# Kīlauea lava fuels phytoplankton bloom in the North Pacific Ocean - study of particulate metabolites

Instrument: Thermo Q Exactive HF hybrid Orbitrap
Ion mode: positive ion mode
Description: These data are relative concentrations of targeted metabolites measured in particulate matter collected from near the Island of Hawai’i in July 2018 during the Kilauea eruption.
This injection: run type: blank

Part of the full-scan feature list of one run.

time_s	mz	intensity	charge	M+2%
109	388.2544	8.4e4	-	-
109	222.5775	5.1e4	-	-
109	99.0141	9.6e4	-	-
109	200.9908	3.6e4	-	-
111	129.0546	3.4e4	-	-
111	158.1177	7.5e4	-	-
111	111.1172	3.4e4	-	-
111	214.0639	4.9e4	-	-
111	173.9591	3.5e4	-	-
112	214.1098	7.5e4	-	-
112	111.5222	5.3e4	-	-
112	222.5784	4.4e4	-	-
112	216.0940	1.2e5	-	-
112	385.1106	5.0e4	-	-
113	183.1017	1.5e5	-	-
113	180.9898	1.2e5	-	-
113	189.0597	3.7e4	-	-
113	141.9835	7.5e4	-	-
113	271.9166	6.1e4	-	-
113	214.9007	3.7e4	-	-
113	233.1122	3.5e4	-	-
113	312.1806	3.1e4	-	-
114	245.0956	6.7e4	-	-
114	204.1231	5.2e4	-	-
114	126.9556	4.5e4	-	-
115	251.1311	4.9e4	-	-
115	224.1000	3.5e4	-	-
115	255.2319	3.3e4	-	-
115	200.9912	4.4e4	-	-
116	209.1194	1.2e5	-	-
116	111.5223	4.4e4	-	-
116	192.0929	1.3e5	-	-
116	147.0664	5.5e4	-	-
116	292.0684	3.7e4	-	-
116	162.1106	3.4e4	-	-
117	171.1016	8.9e4	-	-
117	249.1850	3.5e4	-	-
117	207.1098	3.2e4	-	-
117	246.1701	5.8e4	-	-
117	190.0833	4.1e4	-	-
